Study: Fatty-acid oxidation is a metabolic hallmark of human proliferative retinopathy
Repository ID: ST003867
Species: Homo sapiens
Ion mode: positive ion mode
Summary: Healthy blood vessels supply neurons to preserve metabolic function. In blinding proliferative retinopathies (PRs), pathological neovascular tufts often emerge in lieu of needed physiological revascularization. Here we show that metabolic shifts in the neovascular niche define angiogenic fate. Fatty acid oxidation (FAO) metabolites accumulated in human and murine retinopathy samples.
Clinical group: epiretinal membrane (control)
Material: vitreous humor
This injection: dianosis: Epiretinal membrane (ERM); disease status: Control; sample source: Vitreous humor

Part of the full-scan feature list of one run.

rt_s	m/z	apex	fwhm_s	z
124	614.484	5.7e5	3	-
124	301.118	5.5e5	3	-
124	76.039	4.7e5	3	-
124	227.164	4.7e5	4	-
124	628.500	4.4e5	2	-
124	299.149	4.2e5	8	-
124	218.154	4.1e5	2	-
124	230.175	4.0e5	3	-
124	227.212	3.9e5	3	-
124	288.253	3.8e5	2	-
124	556.442	3.6e5	3	-
124	148.043	3.1e5	5	-
124	116.071	3.0e5	4	-
124	184.133	2.9e5	5	-
124	216.159	2.8e5	3	-
124	85.028	2.1e5	7	-
124	194.154	1.8e5	3	-
124	71.049	1.7e5	4	-
124	90.055	1.6e5	4	-
124	203.091	1.5e5	6	-
124	277.216	1.4e5	3	-
124	330.045	2.2e6	3	1
124	383.093	2.1e6	2	1
124	340.251	5.0e5	3	-
124	156.029	4.2e5	3	-
124	550.628	3.6e5	5	-
124	365.083	3.0e5	2	-
124	283.175	2.7e5	11	-
124	210.079	2.6e5	3	-
124	146.045	2.3e5	4	-
124	304.066	2.1e5	2	-
124	148.060	2.1e5	2	-
124	215.088	1.5e5	2	-
124	368.082	1.4e5	2	-
125	207.159	4.9e5	11	-
125	162.058	3.4e5	4	-
125	288.038	3.2e5	5	-
125	177.039	2.5e5	5	-
125	658.510	2.2e5	3	-
125	206.066	2.0e5	5	-
125	131.107	2.0e5	9	-
125	522.022	1.9e5	4	-
125	204.050	1.4e5	3	-
125	115.957	1.2e5	2	-
125	230.140	4.6e5	7	-
125	262.180	2.9e5	5	1
125	242.087	2.7e5	5	-
125	130.159	2.5e5	6	-
126	165.076	4.3e5	10	-
126	159.030	2.9e5	8	-
126	224.076	1.7e5	6	-
126	408.023	1.5e5	4	-
126	147.065	1.3e5	7	-
126	141.000	1.5e6	6	1
126	80.948	3.2e5	7	-
126	215.089	1.4e5	4	-
127	160.023	1.9e5	7	-
127	104.107	1.7e5	7	-
127	82.945	1.2e5	5	-
127	217.089	1.2e5	4	-
128	347.954	2.2e5	8	-
128	139.042	1.6e5	12	-
128	139.050	1.5e5	11	-
128	444.056	1.4e5	6	-
128	340.047	2.4e5	8	-
128	344.228	1.3e5	10	-
128	181.053	1.2e5	15	-
128	417.218	1.2e5	4	-
129	460.269	4.9e5	10	1
129	338.050	2.8e5	8	-
129	336.053	1.4e5	7	-
129	179.041	1.2e5	7	-
131	307.096	1.9e5	8	-
133	232.081	2.6e5	4	-
133	124.087	1.8e6	10	-
133	296.098	9.4e5	4	1
133	277.055	4.7e5	3	1
133	294.082	3.0e5	4	-
133	259.045	2.8e5	4	-
133	153.058	2.8e5	23	-
133	261.060	1.8e5	4	-
133	215.055	1.7e5	4	-
133	233.065	1.5e5	4	-
133	322.113	1.4e5	3	-
133	153.055	1.4e5	5	-
133	394.098	1.4e5	5	-
134	105.055	1.8e5	4	-
139	264.144	2.4e5	8	-
143	296.098	1.8e5	3	-
143	389.033	1.3e5	6	-
144	111.020	1.8e5	9	-
144	453.167	1.8e5	36	1
144	113.071	1.6e5	7	-
144	338.342	9.4e5	5	1
144	158.154	7.6e5	6	1
144	85.076	5.7e5	6	-
144	81.045	2.9e5	6	-
144	363.216	1.7e5	7	1
144	99.055	1.2e5	6	-
144	140.082	1.1e5	6	-
